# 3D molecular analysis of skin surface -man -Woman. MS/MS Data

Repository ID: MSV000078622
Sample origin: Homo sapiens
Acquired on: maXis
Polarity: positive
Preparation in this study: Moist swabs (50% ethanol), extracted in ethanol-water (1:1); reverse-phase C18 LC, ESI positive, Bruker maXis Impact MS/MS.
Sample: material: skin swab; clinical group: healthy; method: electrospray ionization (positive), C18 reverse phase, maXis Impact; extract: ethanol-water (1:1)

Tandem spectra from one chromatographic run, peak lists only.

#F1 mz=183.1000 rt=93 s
[97.971, 747]
[115.965, 323]
[124.054, 338]
[125.990, 244]
[141.961, 712]
[142.959, 374]
[144.896, 172]
[151.043, 230]
[159.971, 481]
[183.100, 999]

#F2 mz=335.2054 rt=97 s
[106.008, 595]
[146.067, 999]
[149.097, 833]
[219.206, 975]
[224.129, 904]
[233.077, 809]
[233.893, 833]
[263.920, 928]
[289.036, 856]
[315.144, 809]
[317.257, 785]

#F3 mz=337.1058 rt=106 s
[168.054, 90]
[171.039, 72]
[172.061, 54]
[222.092, 55]
[223.092, 46]
[225.118, 68]
[227.058, 72]
[234.898, 65]
[242.041, 50]
[244.991, 76]
[282.241, 55]
[295.144, 61]
[313.151, 47]
[314.162, 57]
[335.197, 96]
[335.229, 55]
[335.250, 79]
[337.104, 999]

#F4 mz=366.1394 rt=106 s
[81.007, 207]
[108.905, 195]
[149.194, 182]
[150.856, 220]
[208.042, 333]
[232.934, 182]
[243.067, 264]
[274.197, 239]
[279.113, 188]
[292.055, 345]
[305.245, 207]
[327.070, 433]
[331.110, 170]
[342.867, 145]
[345.763, 201]
[361.043, 151]
[364.238, 289]
[366.135, 999]

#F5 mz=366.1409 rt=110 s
[75.894, 167]
[109.102, 141]
[126.988, 104]
[187.951, 96]
[206.220, 106]
[207.150, 93]
[234.191, 109]
[243.098, 104]
[248.076, 117]
[285.191, 98]
[293.073, 98]
[299.262, 130]
[305.089, 104]
[326.247, 101]
[364.037, 101]
[364.178, 96]
[364.216, 104]
[366.138, 999]

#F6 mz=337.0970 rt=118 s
[227.085, 666]
[232.057, 729]
[234.212, 999]
[245.019, 832]
[255.093, 729]
[262.993, 500]
[277.118, 750]
[296.689, 811]

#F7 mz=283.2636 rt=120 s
[95.083, 703]
[105.069, 777]
[113.016, 943]
[127.149, 925]
[172.979, 759]
[225.265, 999]
[237.228, 296]
[243.223, 611]
[257.231, 759]
[262.077, 943]
[264.946, 796]
[265.244, 389]
[266.253, 500]
[275.084, 611]
[281.136, 888]
[283.261, 537]

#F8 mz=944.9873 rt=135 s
[181.053, 593]
[213.041, 437]
[285.164, 546]
[370.878, 577]
[379.653, 468]
[455.930, 905]
[484.914, 297]
[529.990, 484]
[566.797, 406]
[610.309, 999]
[654.778, 328]
[654.870, 421]
[715.498, 328]
[717.949, 343]
[795.406, 484]
[867.360, 609]
[889.736, 702]
[944.983, 437]

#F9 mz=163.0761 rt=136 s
[97.952, 213]
[98.962, 344]
[105.031, 287]
[105.072, 369]
[107.078, 205]
[115.963, 287]
[116.949, 426]
[123.082, 360]
[124.020, 336]
[126.968, 418]
[143.956, 360]
[144.001, 344]
[146.935, 336]
[147.084, 303]
[148.961, 360]
[163.077, 999]

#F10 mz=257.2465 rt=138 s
[103.070, 372]
[109.098, 272]
[111.120, 390]
[149.138, 536]
[163.147, 272]
[177.174, 154]
[201.190, 372]
[220.215, 291]
[237.224, 309]
[238.269, 54]
[255.088, 390]
[255.224, 300]
[257.245, 999]

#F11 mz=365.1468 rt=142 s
[110.973, 687]
[164.040, 978]
[205.084, 999]
[217.028, 936]
[252.127, 582]
[258.318, 687]
[285.215, 603]
[293.216, 916]
[300.196, 582]
[303.076, 832]
[317.215, 957]
[323.223, 687]
[344.192, 874]
[363.320, 187]

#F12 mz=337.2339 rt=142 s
[167.072, 408]
[189.935, 550]
[196.193, 489]
[199.176, 489]
[226.758, 836]
[255.094, 836]
[269.158, 774]
[287.107, 734]
[300.917, 591]
[312.222, 999]
[315.148, 367]
[319.153, 836]
[333.756, 285]

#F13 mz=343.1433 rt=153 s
[105.034, 698]
[140.965, 275]
[147.048, 230]
[153.055, 243]
[156.076, 243]
[163.076, 999]
[215.109, 295]
[223.051, 199]
[235.020, 211]
[237.096, 340]
[260.285, 109]
[281.325, 263]
[283.007, 224]
[291.049, 275]
[297.155, 147]
[323.205, 199]
[325.104, 263]
[341.187, 314]

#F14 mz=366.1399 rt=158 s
[114.982, 250]
[211.270, 195]
[226.752, 295]
[265.150, 170]
[267.125, 190]
[276.996, 220]
[283.275, 170]
[300.845, 245]
[301.152, 180]
[303.145, 230]
[319.701, 145]
[326.107, 170]
[342.179, 145]
[345.719, 170]
[349.206, 180]
[359.245, 220]
[361.758, 200]
[366.140, 999]

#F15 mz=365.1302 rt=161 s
[121.094, 948]
[130.912, 637]
[146.976, 586]
[152.055, 724]
[161.021, 637]
[191.117, 620]
[203.872, 586]
[211.143, 586]
[214.112, 706]
[247.080, 706]
[270.057, 758]
[271.108, 758]
[279.283, 654]
[308.890, 620]
[331.256, 775]
[334.073, 999]
[341.822, 706]
[343.064, 810]

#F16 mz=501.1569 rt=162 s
[123.040, 481]
[137.053, 795]
[185.125, 869]
[199.089, 444]
[239.099, 463]
[283.118, 795]
[287.698, 500]
[329.090, 573]
[342.121, 518]
[344.041, 610]
[411.034, 536]
[413.111, 851]
[466.118, 721]
[473.084, 555]
[477.775, 777]
[479.121, 869]
[481.301, 463]
[501.160, 999]

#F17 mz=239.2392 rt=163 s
[105.076, 957]
[163.073, 893]
[175.842, 255]
[179.063, 808]
[189.132, 957]
[193.122, 808]
[199.078, 276]
[206.135, 765]
[217.020, 786]
[222.116, 893]
[223.090, 829]
[223.136, 999]
[228.052, 829]
[237.108, 255]

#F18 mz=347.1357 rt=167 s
[105.033, 166]
[125.060, 174]
[126.155, 144]
[151.016, 155]
[153.053, 291]
[164.076, 182]
[174.906, 242]
[183.045, 174]
[185.080, 999]
[192.067, 148]
[211.077, 291]
[290.914, 144]
[307.266, 193]
[311.238, 166]
[312.134, 163]
[329.064, 208]
[344.211, 174]
[345.105, 155]

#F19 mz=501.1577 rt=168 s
[137.063, 181]
[154.027, 78]
[224.108, 88]
[261.114, 90]
[269.034, 83]
[313.165, 88]
[371.124, 97]
[373.682, 107]
[379.072, 90]
[399.741, 80]
[404.799, 111]
[435.041, 88]
[457.253, 83]
[474.223, 81]
[483.894, 97]
[486.235, 85]
[499.186, 81]
[501.160, 999]

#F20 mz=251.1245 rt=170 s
[105.031, 278]
[123.042, 80]
[131.003, 247]
[177.169, 222]
[193.975, 247]
[249.112, 271]
[249.156, 228]
[251.127, 999]

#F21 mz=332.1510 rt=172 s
[105.037, 426]
[111.118, 278]
[129.051, 269]
[131.000, 278]
[137.058, 643]
[149.060, 999]
[153.129, 391]
[158.120, 269]
[167.071, 408]
[195.094, 330]
[213.114, 339]
[256.058, 365]
[266.949, 321]
[279.117, 374]
[312.068, 330]
[315.106, 313]
[329.678, 374]
[330.083, 460]

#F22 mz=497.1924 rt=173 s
[85.107, 861]
[91.872, 913]
[153.050, 792]
[158.994, 792]
[183.007, 947]
[186.084, 775]
[207.067, 930]
[227.091, 810]
[237.106, 810]
[255.122, 758]
[299.111, 792]
[317.125, 723]
[347.135, 964]
[348.114, 775]
[348.147, 723]
[353.145, 861]
[371.004, 723]
[487.042, 999]

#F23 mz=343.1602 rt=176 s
[105.036, 593]
[127.150, 192]
[148.949, 241]
[163.077, 999]
[164.086, 274]
[189.089, 198]
[232.028, 170]
[233.075, 198]
[243.052, 198]
[281.109, 340]
[293.172, 220]
[297.101, 274]
[323.084, 274]
[325.134, 170]
[327.213, 187]
[341.131, 220]
[341.199, 241]
[341.275, 220]

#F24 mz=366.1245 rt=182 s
[153.055, 963]
[171.115, 660]
[211.021, 500]
[223.057, 999]
[223.099, 695]
[225.059, 624]
[265.105, 785]
[267.115, 392]
[284.140, 820]
[287.313, 660]
[289.297, 749]
[305.096, 713]
[312.162, 749]
[314.131, 713]
[317.101, 589]
[321.205, 803]
[325.675, 606]
[348.415, 606]

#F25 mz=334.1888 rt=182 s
[149.063, 999]
[160.133, 311]
[169.132, 64]
[171.105, 387]
[178.882, 333]
[206.089, 505]
[219.174, 193]
[220.212, 505]
[248.911, 408]
[250.108, 398]
[251.129, 333]
[276.099, 172]
[295.039, 226]
[295.207, 408]
[301.108, 763]
[324.215, 419]
[328.970, 398]
[332.195, 290]

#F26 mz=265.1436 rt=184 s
[102.928, 307]
[135.082, 270]
[161.112, 297]
[165.095, 281]
[173.136, 265]
[184.083, 276]
[185.019, 359]
[191.069, 297]
[193.083, 291]
[207.095, 723]
[233.132, 302]
[243.049, 286]
[249.113, 801]
[250.118, 281]
[251.080, 505]
[251.136, 286]
[263.130, 536]
[265.144, 999]

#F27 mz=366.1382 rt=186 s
[135.027, 349]
[139.010, 484]
[160.993, 365]
[161.061, 381]
[220.124, 325]
[226.144, 309]
[228.274, 420]
[231.110, 301]
[257.203, 452]
[274.066, 301]
[295.111, 404]
[308.146, 301]
[316.075, 413]
[329.176, 301]
[346.723, 309]
[347.205, 301]
[363.278, 309]
[366.138, 999]

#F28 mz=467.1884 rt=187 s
[135.114, 148]
[152.047, 134]
[201.122, 138]
[203.117, 134]
[212.943, 148]
[225.101, 145]
[239.019, 113]
[243.055, 138]
[281.142, 173]
[283.148, 134]
[284.036, 134]
[290.208, 131]
[347.145, 124]
[364.094, 159]
[366.156, 180]
[418.117, 184]
[425.307, 131]
[467.188, 999]

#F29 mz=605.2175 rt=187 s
[124.049, 288]
[131.130, 296]
[189.138, 312]
[209.048, 424]
[249.935, 344]
[276.933, 280]
[323.148, 368]
[331.024, 288]
[335.150, 328]
[337.110, 344]
[366.139, 304]
[367.093, 280]
[448.173, 296]
[548.090, 328]
[559.019, 280]
[603.196, 999]
[603.332, 280]
[605.220, 431]

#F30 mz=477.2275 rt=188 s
[122.055, 426]
[148.968, 434]
[182.055, 547]
[195.052, 287]
[211.073, 348]
[213.094, 408]
[216.120, 382]
[233.293, 382]
[266.127, 356]
[278.867, 295]
[295.097, 400]
[303.169, 313]
[322.065, 313]
[339.137, 321]
[365.140, 365]
[385.059, 313]
[401.170, 321]
[477.228, 999]
